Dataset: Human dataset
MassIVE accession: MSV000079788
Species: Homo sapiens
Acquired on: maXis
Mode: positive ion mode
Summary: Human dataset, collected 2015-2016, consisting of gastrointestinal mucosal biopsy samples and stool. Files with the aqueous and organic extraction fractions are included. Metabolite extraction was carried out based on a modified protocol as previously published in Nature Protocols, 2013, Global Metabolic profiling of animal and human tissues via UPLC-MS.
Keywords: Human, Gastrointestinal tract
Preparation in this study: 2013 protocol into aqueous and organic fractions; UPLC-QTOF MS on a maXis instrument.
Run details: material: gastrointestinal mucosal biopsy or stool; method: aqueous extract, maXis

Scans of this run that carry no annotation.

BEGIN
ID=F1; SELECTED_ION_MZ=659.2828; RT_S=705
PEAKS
659.281 1000
389.248 170
49.065 126
443.360 120
136.073 116
548.782 115
278.994 108
520.207 106
459.657 104
147.113 103
221.060 99
251.192 99
335.368 99
517.777 99
616.167 99
275.829 98
522.834 96
167.012 94
258.086 94
362.767 94
490.940 94
512.988 94
207.051 93
257.084 93
573.713 93
638.904 91
152.057 89
184.075 88
END

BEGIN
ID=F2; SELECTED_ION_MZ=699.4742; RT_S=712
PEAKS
699.474 1000
659.277 241
660.292 181
615.811 115
110.028 114
414.856 114
415.111 114
697.513 107
484.164 106
530.123 104
600.196 104
639.444 102
528.108 99
412.044 96
146.094 94
419.111 93
425.676 93
445.428 93
285.128 89
447.236 88
625.026 88
671.939 88
115.960 86
367.941 86
511.155 86
697.460 86
280.262 83
109.099 81
END

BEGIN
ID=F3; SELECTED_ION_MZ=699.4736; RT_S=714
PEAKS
699.479 1000
659.294 349
659.267 165
573.985 109
555.873 103
660.277 99
456.501 98
286.133 95
187.062 93
276.169 91
460.678 88
450.238 86
503.794 84
564.356 84
473.863 82
486.409 82
522.175 81
463.253 78
575.640 78
330.753 77
412.149 77
221.228 75
265.924 75
679.445 75
451.066 74
588.798 74
603.375 74
696.478 74
END

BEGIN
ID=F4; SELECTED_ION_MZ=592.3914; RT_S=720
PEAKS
151.075 1000
416.364 782
417.368 387
217.085 341
152.080 234
482.375 180
175.077 175
191.107 142
216.076 124
247.094 118
418.366 106
150.067 100
291.088 83
483.379 73
218.093 61
441.371 49
176.079 46
163.083 45
128.154 43
123.079 42
144.059 42
445.664 41
589.414 41
111.122 41
155.083 41
224.894 41
241.095 40
255.061 40
END

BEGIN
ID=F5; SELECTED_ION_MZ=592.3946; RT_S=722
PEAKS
416.363 1000
151.075 879
417.367 363
482.373 317
217.085 224
175.076 218
191.107 200
150.069 163
218.089 109
152.080 95
164.082 91
483.377 78
176.079 58
247.097 58
216.074 50
153.193 49
252.098 44
122.072 43
373.366 43
418.368 43
229.084 41
466.406 41
139.037 40
401.349 39
338.997 38
97.109 38
111.123 38
177.081 38
END

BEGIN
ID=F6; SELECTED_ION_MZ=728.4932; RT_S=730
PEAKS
728.493 1000
166.084 160
454.942 156
505.296 151
484.484 143
131.061 132
682.504 123
274.188 121
307.707 116
400.961 116
487.336 116
251.186 114
447.283 114
588.605 114
222.017 110
666.271 110
453.334 107
646.306 107
345.141 105
620.076 105
650.223 105
188.125 103
372.932 103
645.339 103
714.891 103
175.130 99
191.016 99
430.370 99
END

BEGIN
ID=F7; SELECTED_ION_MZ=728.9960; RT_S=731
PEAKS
728.998 1000
330.835 100
512.227 97
474.877 95
195.031 94
210.115 94
505.332 94
488.910 91
532.104 91
362.142 89
558.363 89
530.324 86
185.013 85
294.311 85
594.083 83
334.866 80
438.379 80
570.077 80
447.282 79
364.008 77
545.589 77
563.363 77
601.587 77
183.015 76
463.261 76
184.062 74
426.785 74
432.896 74
END

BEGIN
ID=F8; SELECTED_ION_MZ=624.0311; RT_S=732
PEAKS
622.028 1000
540.006 157
477.988 55
558.016 47
393.970 38
455.988 37
475.992 32
624.031 27
413.975 25
415.971 24
351.961 21
331.952 20
457.977 20
541.009 19
291.935 16
373.963 12
309.952 11
329.956 11
269.939 11
353.956 11
289.941 10
288.927 10
391.977 10
END

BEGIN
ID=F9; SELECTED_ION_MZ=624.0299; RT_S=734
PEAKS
622.028 1000
540.005 139
477.988 57
558.019 48
475.992 40
393.969 36
624.031 36
455.988 32
413.976 28
331.950 27
541.006 23
415.969 16
291.941 15
351.959 15
457.983 14
269.937 14
289.941 13
290.926 12
333.947 11
245.934 11
125.994 10
END

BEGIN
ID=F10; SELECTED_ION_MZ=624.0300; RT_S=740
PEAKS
622.029 1000
540.006 143
477.989 72
558.017 49
393.969 38
475.993 35
541.008 30
413.973 30
455.986 29
415.972 24
624.036 21
331.955 17
457.984 16
559.024 14
478.982 14
289.942 13
291.941 13
329.958 12
395.964 11
END

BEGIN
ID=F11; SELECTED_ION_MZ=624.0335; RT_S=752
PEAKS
622.029 1000
540.007 163
477.988 63
558.016 46
475.994 39
393.969 35
624.032 30
455.985 27
415.973 25
541.003 21
413.974 21
331.954 15
457.984 14
559.018 13
289.948 12
495.995 11
248.977 11
END

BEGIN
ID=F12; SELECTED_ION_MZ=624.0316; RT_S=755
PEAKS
622.029 1000
540.005 175
477.989 64
558.013 59
455.987 37
475.992 34
624.032 33
393.970 30
413.976 30
415.972 29
351.958 28
331.953 25
457.980 16
291.937 14
289.943 14
541.009 14
329.957 14
353.953 13
206.968 13
559.016 13
290.008 13
269.938 13
125.993 12
290.929 11
520.007 11
288.931 11
354.939 11
245.937 11
END

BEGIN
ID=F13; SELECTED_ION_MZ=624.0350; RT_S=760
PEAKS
622.029 1000
540.004 114
477.993 57
558.013 50
475.993 36
393.972 30
455.986 26
624.037 23
413.979 21
415.970 19
351.959 17
541.002 16
333.949 13
331.954 12
353.951 11
END

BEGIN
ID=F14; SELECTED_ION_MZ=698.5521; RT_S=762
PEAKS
184.073 1000
264.271 264
622.027 147
611.148 135
381.318 129
252.149 122
614.997 94
615.663 94
93.971 92
287.154 92
117.959 86
167.045 82
551.396 82
90.870 81
282.278 81
467.314 81
659.275 81
698.551 81
414.204 79
623.022 79
660.291 79
125.008 77
269.839 77
394.385 77
485.571 77
132.977 76
210.060 76
413.172 76
END

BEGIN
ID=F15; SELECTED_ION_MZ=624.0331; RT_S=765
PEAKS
622.029 1000
540.004 142
477.987 56
475.992 40
558.015 40
393.969 34
624.031 31
455.985 26
415.972 22
413.977 21
541.008 19
331.950 17
478.983 12
289.943 12
559.009 11
351.958 10
353.957 10
287.951 10
END

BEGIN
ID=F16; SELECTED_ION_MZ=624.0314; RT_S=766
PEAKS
622.028 1000
540.005 151
477.988 67
558.015 47
393.969 39
475.993 35
455.987 29
415.970 28
624.034 26
413.975 25
351.960 21
541.001 18
331.953 17
289.941 15
269.934 12
395.967 12
290.928 11
494.010 11
END

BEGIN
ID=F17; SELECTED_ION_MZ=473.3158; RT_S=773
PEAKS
361.187 1000
305.131 517
417.247 381
362.193 354
471.327 258
249.067 244
417.292 195
250.067 154
341.298 122
245.020 115
318.078 115
369.060 115
217.209 113
305.201 113
363.182 113
386.661 106
133.106 101
201.030 101
311.089 99
417.763 99
153.131 97
425.331 96
161.133 94
155.011 90
375.226 90
209.009 89
373.708 89
471.259 89
END

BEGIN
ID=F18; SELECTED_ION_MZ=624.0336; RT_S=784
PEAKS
622.029 1000
540.004 127
477.989 59
393.969 39
475.995 38
558.014 37
455.983 32
541.003 30
413.975 26
415.970 25
331.952 23
289.942 19
624.035 17
290.927 12
457.985 11
411.978 11
353.956 11
245.938 11
351.958 10
END

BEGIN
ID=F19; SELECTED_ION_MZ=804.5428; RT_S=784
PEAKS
184.072 1000
804.553 386
745.485 354
621.480 256
146.981 205
599.508 195
283.997 158
746.478 147
622.494 133
483.998 102
124.999 96
465.805 95
263.237 92
337.281 91
411.268 91
628.549 88
723.388 88
147.986 84
185.074 84
352.964 84
490.702 84
164.149 82
204.968 81
409.204 81
710.036 81
465.234 80
186.076 77
123.118 76
END

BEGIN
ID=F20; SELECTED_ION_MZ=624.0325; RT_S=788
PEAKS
622.028 1000
540.005 138
477.989 62
558.013 44
393.969 40
475.994 36
413.974 33
624.033 29
455.989 27
541.011 25
415.975 18
331.951 16
351.958 14
289.943 12
291.935 12
457.981 11
269.938 11
371.967 11
395.964 10
END

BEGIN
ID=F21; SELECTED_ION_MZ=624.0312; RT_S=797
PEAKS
622.028 1000
540.004 119
477.988 63
558.016 51
415.969 37
393.970 34
475.991 31
413.976 30
624.036 29
455.988 24
541.010 24
331.954 19
289.941 16
457.980 16
351.957 16
478.992 13
287.944 12
333.949 11
353.960 10
END

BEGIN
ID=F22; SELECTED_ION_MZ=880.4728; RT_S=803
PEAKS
305.978 1000
880.470 474
306.984 297
575.497 99
846.195 95
231.045 76
175.135 75
633.950 74
402.917 72
110.101 68
225.165 67
257.969 67
455.176 67
238.079 65
74.066 63
276.031 63
526.168 63
688.758 63
104.106 62
611.475 62
735.467 62
295.976 61
653.766 61
518.466 60
669.254 60
719.464 60
307.977 59
503.169 59
END

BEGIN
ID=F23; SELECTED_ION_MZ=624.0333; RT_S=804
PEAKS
622.029 1000
540.005 134
477.987 53
558.017 49
475.993 47
393.970 37
541.007 29
455.984 26
624.035 26
415.973 25
331.952 22
413.975 22
289.943 17
351.958 16
353.954 14
329.957 13
394.974 13
248.976 12
168.002 12
290.926 12
269.939 11
559.014 11
373.961 11
309.947 10
END

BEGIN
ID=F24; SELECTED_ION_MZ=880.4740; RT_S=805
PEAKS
305.979 1000
880.471 478
306.982 179
460.926 95
166.123 91
307.986 87
289.977 84
602.852 84
158.973 81
326.064 80
575.526 78
795.792 74
108.087 73
445.286 73
241.141 71
249.964 71
478.362 71
674.294 69
171.963 68
480.262 67
242.005 64
235.156 62
496.238 62
636.212 62
744.490 62
184.076 61
295.969 61
576.501 61
END

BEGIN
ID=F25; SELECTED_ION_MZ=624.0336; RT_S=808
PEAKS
622.029 1000
540.007 163
558.017 59
477.988 53
393.972 45
475.995 43
455.985 37
624.034 31
413.976 26
541.005 25
415.970 22
289.943 18
331.955 17
351.959 17
329.954 14
290.928 12
395.968 12
245.937 12
478.990 12
311.942 12
353.956 11
391.966 11
559.019 10
END

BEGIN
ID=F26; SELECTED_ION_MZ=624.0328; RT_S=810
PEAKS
622.030 1000
540.006 159
477.987 54
558.016 46
393.970 40
455.986 37
475.991 34
351.953 33
331.952 29
413.976 27
541.011 25
624.035 25
415.971 24
125.992 17
290.930 14
289.942 14
416.963 13
269.937 13
311.944 12
291.935 12
352.950 11
373.964 11
END

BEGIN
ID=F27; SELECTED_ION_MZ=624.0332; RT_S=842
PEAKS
622.029 1000
540.004 148
477.988 71
558.016 54
413.976 42
475.991 35
455.986 34
393.969 32
624.030 31
331.953 29
333.949 19
541.008 19
415.969 16
351.960 15
269.937 13
287.943 12
478.983 12
391.975 12
END

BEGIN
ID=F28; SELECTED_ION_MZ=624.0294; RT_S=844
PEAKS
622.029 1000
540.006 132
558.016 61
477.989 60
475.993 41
415.973 31
455.990 28
541.007 28
393.966 27
413.979 27
351.958 18
624.035 17
331.956 16
457.977 15
478.987 12
290.925 12
559.019 12
287.944 12
309.950 11
END

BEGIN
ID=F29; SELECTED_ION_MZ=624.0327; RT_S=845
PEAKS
622.029 1000
540.006 155
477.989 68
558.014 58
475.995 42
331.954 39
393.970 38
541.005 38
455.986 31
413.976 28
415.971 22
624.035 20
351.960 19
395.965 16
125.991 16
290.929 14
352.944 14
559.025 13
289.943 13
411.973 13
457.981 13
353.954 12
269.936 12
416.966 11
478.991 11
311.950 10
END

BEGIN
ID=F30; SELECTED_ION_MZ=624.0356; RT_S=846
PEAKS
622.030 1000
540.005 145
477.990 70
558.015 46
393.969 40
475.998 38
455.989 35
624.031 26
413.977 26
415.975 25
331.956 21
269.936 19
457.982 16
351.961 14
352.947 14
541.012 13
329.961 12
414.967 12
290.929 12
333.948 11
125.991 11
349.961 10
559.017 10
395.963 10
289.939 10
END

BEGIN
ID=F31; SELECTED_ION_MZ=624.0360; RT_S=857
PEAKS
622.028 1000
540.007 138
477.989 71
558.018 59
475.993 54
331.955 39
541.010 37
393.971 37
624.029 37
413.975 28
351.962 26
455.984 25
415.971 22
125.991 20
292.929 20
373.960 19
289.948 17
559.021 17
333.947 16
329.947 14
457.978 13
186.963 13
204.973 13
274.928 11
290.927 11
270.981 11
456.989 11
243.945 11
END

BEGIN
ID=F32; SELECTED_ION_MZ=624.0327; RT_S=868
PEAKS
622.030 1000
540.007 137
558.013 66
477.986 62
413.974 56
475.991 50
393.972 40
455.984 32
331.953 32
624.028 31
457.977 24
351.958 21
541.012 21
289.946 19
559.013 17
354.945 16
415.973 15
476.982 14
250.910 14
560.013 14
353.958 13
352.941 13
622.157 13
247.935 13
290.000 13
394.958 12
395.964 12
269.939 12
END

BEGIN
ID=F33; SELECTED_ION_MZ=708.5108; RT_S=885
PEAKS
551.326 1000
607.389 903
663.452 830
495.266 751
608.396 421
664.454 337
496.266 327
439.206 323
552.330 318
497.263 87
665.457 83
609.391 82
553.331 70
383.140 68
440.202 67
666.464 40
708.519 39
607.467 37
607.257 34
554.336 33
499.396 29
551.432 28
610.415 28
241.052 27
384.165 26
148.119 25
381.245 25
517.792 24
END

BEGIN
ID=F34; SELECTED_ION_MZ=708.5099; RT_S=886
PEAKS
551.329 1000
495.264 914
607.389 853
663.449 603
552.331 385
608.394 337
496.270 292
439.206 270
664.449 201
553.335 139
609.395 115
497.266 112
441.214 95
708.516 73
610.390 59
440.200 59
383.141 56
666.477 51
665.464 50
364.196 49
606.626 47
439.265 45
256.915 42
327.091 37
377.740 37
404.977 36
498.273 35
604.325 35
END

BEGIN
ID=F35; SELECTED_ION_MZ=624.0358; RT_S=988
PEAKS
622.028 1000
540.004 131
477.987 56
558.014 50
455.985 30
393.969 27
475.992 26
624.030 25
331.951 24
541.008 21
413.975 18
351.959 16
289.943 15
415.970 15
353.955 11
269.938 11
END

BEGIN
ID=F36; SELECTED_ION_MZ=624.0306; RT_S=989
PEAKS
622.028 1000
540.005 132
477.986 61
558.017 46
393.969 30
415.969 28
475.992 28
455.987 28
624.030 24
413.973 18
331.953 17
541.008 15
351.959 14
289.942 13
353.954 12
329.956 12
311.947 10
END

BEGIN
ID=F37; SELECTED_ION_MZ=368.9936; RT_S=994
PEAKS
160.925 1000
290.991 910
275.150 901
289.946 820
247.932 793
271.930 766
323.223 748
270.925 676
275.859 658
276.984 640
288.980 622
294.294 622
100.974 613
146.954 613
97.993 604
243.940 604
308.985 604
249.970 595
280.979 595
320.193 595
324.061 595
END

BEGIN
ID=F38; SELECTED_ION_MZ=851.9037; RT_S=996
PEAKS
129.102 1000
159.088 420
159.114 409
110.074 352
474.248 277
355.216 257
664.715 244
213.166 241
326.167 241
764.964 236
183.108 233
829.970 233
705.977 223
229.118 218
363.850 218
826.917 218
512.238 207
595.777 207
495.284 202
568.661 197
622.032 197
769.910 197
811.713 197
459.188 194
440.176 192
448.183 192
770.009 192
244.131 189
END

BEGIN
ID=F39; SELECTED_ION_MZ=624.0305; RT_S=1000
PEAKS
622.029 1000
540.004 127
477.988 49
558.015 44
393.969 38
475.991 36
624.031 32
455.985 24
415.969 22
541.007 20
413.975 17
331.952 15
351.960 13
289.942 12
269.935 11
END

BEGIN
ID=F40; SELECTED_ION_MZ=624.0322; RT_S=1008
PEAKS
622.028 1000
540.004 129
477.988 50
558.015 41
475.993 31
393.970 30
455.986 25
624.030 21
415.971 19
541.005 17
413.974 16
331.952 15
289.940 11
373.964 11
END

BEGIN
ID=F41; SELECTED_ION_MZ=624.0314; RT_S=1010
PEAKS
622.028 1000
540.004 118
477.988 58
558.014 47
475.992 29
624.030 27
393.970 25
455.987 23
331.952 21
415.969 20
413.975 17
541.003 15
289.940 12
351.958 11
END

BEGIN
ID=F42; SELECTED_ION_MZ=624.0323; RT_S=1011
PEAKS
622.029 1000
540.004 141
477.987 60
558.015 44
393.968 40
475.991 33
455.986 26
624.031 26
415.971 25
413.974 22
541.006 20
331.953 17
351.961 14
457.983 12
291.937 10
END

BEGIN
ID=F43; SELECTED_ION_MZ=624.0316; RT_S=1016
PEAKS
622.028 1000
540.004 125
477.987 47
558.015 41
475.992 31
455.985 29
393.968 27
331.952 20
624.033 20
413.975 19
415.970 17
541.007 14
457.983 14
351.958 13
END

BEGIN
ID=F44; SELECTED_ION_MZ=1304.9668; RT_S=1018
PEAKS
701.961 1000
702.958 282
683.949 279
711.958 224
703.954 197
713.953 178
1304.966 150
685.934 127
419.942 121
622.027 121
704.959 110
714.986 100
262.908 84
681.942 84
849.485 84
349.137 79
538.467 76
356.066 75
1103.184 75
1135.416 75
331.943 74
232.927 73
1028.081 72
290.028 70
369.959 68
661.936 68
469.769 67
581.992 67
END
